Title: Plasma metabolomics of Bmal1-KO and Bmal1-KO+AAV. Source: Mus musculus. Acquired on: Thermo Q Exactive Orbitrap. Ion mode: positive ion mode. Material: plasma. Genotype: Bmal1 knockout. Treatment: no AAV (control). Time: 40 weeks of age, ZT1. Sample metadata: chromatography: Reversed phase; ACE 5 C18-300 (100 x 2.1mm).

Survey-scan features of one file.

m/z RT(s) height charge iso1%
650.629 43 2.8e5 - -
550.688 43 2.7e5 - -
166.906 43 2.4e5 - -
640.601 43 2.3e5 - -
470.721 43 2.3e5 - -
634.654 43 2.2e5 - -
624.624 43 2.2e5 - -
344.775 43 2.1e5 - -
586.637 43 2.1e5 - -
454.746 43 2.1e5 - -
294.849 43 2.0e5 - -
626.623 43 2.0e5 - -
610.644 43 2.0e5 - -
490.732 43 1.9e5 - -
512.703 43 1.8e5 - -
548.690 43 1.7e5 - -
494.726 43 1.7e5 - -
684.579 43 1.6e5 - -
596.665 43 1.6e5 - -
682.582 43 1.4e5 - -
538.707 43 1.3e5 - -
712.582 43 1.1e5 - -
784.517 43 1.1e5 - -
702.552 43 1.1e5 - -
654.626 43 1.1e5 - -
750.570 43 9.7e4 - -
466.727 43 9.0e5 - -
342.778 43 8.1e5 - -
380.768 43 7.8e5 - -
384.762 43 7.6e5 - -
458.695 43 7.5e5 - -
326.804 43 7.1e5 - -
100.917 43 5.6e5 - -
242.836 43 5.6e5 - -
366.784 43 5.2e5 - -
422.745 43 5.1e5 - -
364.786 43 4.9e5 - -
482.701 43 4.4e5 - -
426.739 43 3.7e5 - -
540.659 43 3.5e5 - -
484.698 43 3.4e5 - -
444.718 43 2.7e5 - -
642.598 43 2.5e5 - -
308.825 43 2.4e5 - -
528.679 43 2.4e5 - -
534.625 43 2.3e5 - -
502.675 43 2.3e5 - -
284.001 43 2.0e5 - -
580.645 43 1.9e5 - -
708.589 43 1.8e5 - -
570.662 43 1.8e5 - -
700.555 43 1.8e5 - -
668.601 43 1.6e5 - -
658.572 43 1.6e5 - -
666.603 43 1.6e5 - -
656.575 43 1.6e5 - -
486.694 43 1.5e5 - -
544.653 43 1.5e5 - -
758.512 43 1.4e5 - -
768.544 43 1.4e5 - -
726.560 43 1.3e5 - -
628.619 43 1.3e5 - -
208.972 43 1.3e5 - -
596.620 43 1.2e5 - -
842.475 43 1.2e5 - -
766.545 43 1.2e5 - -
686.578 43 1.1e5 - -
724.562 43 1.1e5 - -
800.497 43 1.0e5 - -
844.471 43 9.8e4 - -
396.742 43 9.0e5 - -
298.796 43 8.3e5 - -
440.724 43 7.6e5 - -
296.799 43 7.5e5 - -
356.755 43 6.9e5 - -
472.672 43 5.0e5 - -
120.003 43 3.7e5 - -
300.794 43 3.5e5 - -
542.656 43 3.1e5 - -
386.759 43 2.6e5 - -
192.998 43 2.5e5 - -
600.615 43 2.5e5 - -
608.646 43 2.0e5 - -
496.684 43 1.9e5 - -
233.986 43 1.9e5 - -
351.988 43 1.8e5 - -
135.977 43 1.8e5 - -
538.661 43 1.7e5 - -
602.613 43 1.6e5 - -
84.912 43 1.6e5 - -
644.597 43 1.4e5 - -
180.883 43 1.4e5 - -
660.570 43 1.4e5 - -
816.469 43 1.3e5 - -
742.535 43 1.2e5 - -
676.547 43 1.1e5 - -
606.648 43 1.1e5 - -
201.933 44 9.2e5 - -
456.698 44 8.9e5 - -
414.713 44 7.7e5 - -
416.710 44 6.1e5 - -
354.758 44 5.1e5 - -
412.716 44 5.0e5 - -
514.657 44 4.9e5 - -
516.654 44 4.7e5 - -
454.701 44 4.5e5 - -
474.669 44 4.2e5 - -
358.752 44 3.7e5 - -
460.692 44 3.5e5 - -
402.733 44 3.5e5 - -
532.628 44 3.4e5 - -
574.612 44 3.2e5 - -
251.030 44 2.7e5 - -
598.617 44 2.7e5 - -
556.638 44 2.5e5 - -
244.786 44 2.5e5 - -
558.636 44 2.5e5 - -
518.650 44 2.4e5 - -
476.666 44 2.3e5 - -
616.593 44 2.3e5 - -
470.675 44 2.2e5 - -
588.588 44 2.2e5 - -
614.594 44 1.9e5 - -
203.931 44 1.7e5 - -
181.961 44 1.6e5 - -
560.632 44 1.6e5 - -
618.591 44 1.4e5 - -
716.531 44 1.4e5 - -
832.446 44 1.2e5 - -
554.639 44 1.2e5 - -
674.549 44 1.1e5 - -
776.485 44 9.9e4 - -
774.488 44 9.4e4 - -
230.809 44 8.2e5 - -
498.681 44 4.0e5 - -
500.679 44 3.9e5 - -
530.630 44 3.4e5 - -
246.783 44 2.8e5 - -
572.615 44 2.8e5 - -
418.707 44 2.5e5 - -
158.874 44 2.3e5 - -
590.587 44 2.2e5 - -
512.660 44 2.1e5 - -
576.608 44 2.0e5 - -
648.544 44 1.9e5 - -
630.571 44 1.8e5 - -
634.567 44 1.6e5 - -
79.990 44 1.2e5 - -
650.541 44 1.2e5 - -
692.525 44 1.1e5 - -
520.647 44 1.1e5 - -
732.505 44 1.1e5 - -
228.812 44 7.4e5 - -
232.807 44 3.4e5 - -
174.848 44 3.3e5 - -
306.739 44 3.1e5 - -
664.521 44 1.7e5 - -
666.518 44 1.6e5 - -
248.781 44 1.3e5 - -
188.825 44 1.0e5 - -
370.740 44 8.8e5 - -
508.622 44 8.6e5 - -
346.726 44 8.2e5 - -
522.599 44 8.1e5 - -
444.672 44 8.0e5 - -
490.650 44 7.9e5 - -
488.653 44 7.8e5 - -
564.583 44 7.7e5 - -
276.788 44 7.4e5 - -
142.900 44 7.3e5 - -
402.688 44 7.0e5 - -
520.602 44 6.9e5 - -
466.638 44 6.9e5 - -
260.814 44 6.7e5 - -
434.689 44 6.7e5 - -
580.557 44 6.1e5 - -
408.679 44 6.0e5 - -
376.731 44 6.0e5 - -
304.742 44 6.0e5 - -
566.581 44 5.9e5 - -
348.723 44 5.9e5 - -
622.542 44 5.8e5 - -
524.596 44 5.7e5 - -
428.697 44 5.7e5 - -
562.586 44 5.6e5 - -
624.538 44 5.4e5 - -
638.515 44 5.2e5 - -
582.554 44 5.0e5 - -
492.648 44 4.9e5 - -
548.608 44 4.9e5 - -
334.746 44 4.8e5 - -
814.388 44 4.8e5 - -
344.729 44 4.8e5 - -
578.560 44 4.7e5 - -
640.513 44 4.6e5 - -
460.646 44 4.4e5 - -
420.659 44 4.2e5 - -
318.772 44 4.2e5 - -
502.631 44 4.0e5 - -
798.414 44 4.0e5 - -
302.745 44 4.0e5 - -
620.544 44 3.9e5 - -
422.655 44 3.9e5 - -
546.611 44 3.8e5 - -
698.471 44 3.8e5 - -
550.606 44 3.8e5 - -
816.384 44 3.6e5 - -
606.567 44 3.5e5 - -
480.615 44 3.5e5 - -
680.500 44 3.5e5 - -
636.518 44 3.5e5 - -
682.497 44 3.4e5 - -
510.619 44 3.4e5 - -
478.617 44 3.4e5 - -
292.762 44 3.3e5 - -
452.660 44 3.3e5 - -
796.416 44 3.3e5 - -
568.577 44 3.2e5 - -
626.535 44 3.0e5 - -
608.563 44 3.0e5 - -
812.390 44 3.0e5 - -
800.410 44 2.9e5 - -
584.551 44 2.9e5 - -
538.572 44 2.8e5 - -
642.510 44 2.7e5 - -
76.040 44 2.7e5 - -
596.531 44 2.6e5 - -
540.570 44 2.6e5 - -
604.568 44 2.5e5 - -
830.361 44 2.5e5 - -
350.720 44 2.5e5 - -
536.575 44 2.4e5 - -
362.700 44 2.4e5 - -
518.604 44 2.4e5 - -
486.655 44 2.3e5 - -
482.611 44 2.3e5 - -
468.635 44 2.3e5 - -
598.528 44 2.3e5 - -
684.495 44 2.2e5 - -
394.702 44 2.2e5 - -
410.676 44 2.2e5 - -
526.593 44 2.1e5 - -
560.589 44 2.1e5 - -
424.653 44 2.0e5 - -
418.661 44 2.0e5 - -
494.644 44 2.0e5 - -
436.686 44 2.0e5 - -
364.697 44 1.8e5 - -
828.363 44 1.6e5 - -
186.828 44 1.5e5 - -
552.602 44 1.5e5 - -
202.856 44 1.5e5 - -
610.560 44 1.5e5 - -
360.703 44 1.5e5 - -
475.751 44 1.5e5 - -
378.728 44 1.4e5 - -
544.612 44 1.2e5 - -
576.563 44 1.1e5 - -
336.744 44 1.0e5 - -
106.050 44 7.3e5 - -
133.061 44 5.5e5 - -
128.032 44 5.0e5 - -
171.016 44 3.6e5 - -
165.987 44 3.6e5 - -
359.834 44 3.3e5 - -
403.816 44 2.7e5 - -
419.790 44 2.4e5 - -
401.819 44 2.3e5 - -
477.749 44 2.3e5 - -
133.097 44 1.8e5 - -
535.707 44 1.7e5 - -
519.733 44 1.6e5 - -
463.771 44 1.5e5 - -
405.813 44 1.5e5 - -
319.847 44 1.4e5 - -
375.808 44 1.3e5 - -
595.662 44 1.2e5 - -
257.998 44 1.2e5 - -
493.723 44 1.1e5 - -
285.902 45 8.4e5 - -
155.042 45 7.8e5 - -
150.013 45 6.9e5 - -
243.918 45 5.8e5 - -
109.076 45 5.4e5 - -
301.876 45 5.2e5 - -
303.873 45 4.7e5 - -
343.860 45 4.4e5 - -
361.831 45 4.0e5 - -
345.857 45 3.9e5 - -
157.073 45 3.6e5 - -
229.940 45 3.5e5 - -
245.914 45 2.6e5 - -
187.956 45 2.4e5 - -
461.774 45 2.1e5 - -
112.087 45 1.9e5 - -
237.972 45 1.9e5 - -
417.793 45 1.9e5 - -
347.854 45 1.6e5 - -
421.787 45 1.6e5 - -
159.149 45 1.5e5 - -
259.891 45 1.5e5 - -
317.850 45 1.5e5 - -
537.703 45 1.4e5 - -
82.053 45 1.4e5 - -
377.806 45 1.3e5 - -
158.092 45 1.3e5 - -
459.777 45 1.2e5 - -
122.081 45 1.2e5 - -
521.729 45 1.2e5 - -
435.764 45 1.1e5 - -
305.870 45 1.1e5 - -
233.026 45 9.9e4 - -
287.899 45 5.8e5 - -
206.101 45 4.7e5 - -
116.071 45 4.5e5 - -
176.115 45 3.4e5 - -
143.988 45 3.1e5 - -
113.107 45 3.1e5 - -
177.024 45 2.5e5 - -
496.839 45 2.1e5 - -
479.745 45 1.7e5 - -
149.992 45 1.7e5 - -
363.829 45 1.6e5 - -
508.819 45 1.4e5 - -
96.068 45 1.2e5 - -
103.076 45 1.1e5 - -
191.138 45 2.8e5 - -
492.844 45 2.4e5 - -
226.128 45 2.3e5 - -
171.089 45 2.2e5 - -
510.815 45 2.0e5 - -
158.021 45 1.7e5 - -
259.027 45 1.1e5 - -
295.000 45 1.0e5 - -
289.896 45 1.0e5 - -
145.985 45 1.0e5 - -
113.096 45 1.0e5 - -
101.071 45 6.7e5 - -
163.977 45 6.5e5 - -
134.018 45 6.1e5 - -
184.073 45 3.9e5 - -
494.841 45 3.5e5 - -
108.011 45 2.1e5 - -
109.101 45 2.0e5 - -
125.096 45 1.8e5 - -
153.090 45 1.7e5 - -
159.138 45 1.5e5 - -
124.897 45 1.3e5 - -
210.045 45 1.3e5 - -
125.060 45 1.3e5 - -
135.080 45 1.2e5 - -
70.065 45 1.2e5 - -
131.106 45 1.1e5 - -
350.048 45 9.0e5 1 12
84.081 45 6.1e5 - -
107.049 45 5.8e5 - -
408.007 45 4.2e5 - -
316.053 45 4.1e5 - -
221.152 45 3.4e5 - -
168.005 45 3.2e5 - -
83.061 45 3.2e5 - -
316.981 45 2.9e5 - -
139.112 45 2.7e5 - -
121.065 45 2.5e5 - -
91.055 45 2.5e5 - -
163.111 45 2.5e5 - -
89.060 45 2.4e5 - -
311.025 45 1.9e5 - -
410.003 45 1.8e5 - -
395.994 45 1.8e5 - -
112.037 45 1.8e5 - -
220.181 45 1.8e5 - -
115.112 45 1.7e5 - -
189.935 45 1.5e5 - -
264.011 45 1.4e5 - -
137.132 45 1.3e5 - -
131.047 45 1.2e5 - -
159.065 45 1.1e5 - -
105.034 45 1.1e5 - -
135.116 45 1.0e5 - -
338.036 46 3.7e5 - -
328.066 46 3.5e5 - -
134.044 46 2.8e5 - -
81.034 46 2.5e5 - -
116.053 46 2.5e5 - -
349.121 46 2.2e5 - -
117.091 46 1.8e5 - -
123.117 46 1.4e5 - -
354.009 46 1.3e5 - -
253.179 46 1.2e5 - -
372.102 46 1.1e5 - -
215.070 46 9.8e4 - -
453.953 46 9.6e4 - -
123.044 46 5.2e5 - -
270.118 46 4.6e5 - -
180.086 46 3.0e5 - -
204.087 46 2.8e5 - -
288.073 46 2.6e5 - -
157.122 46 2.2e5 - -
98.984 46 1.5e5 - -
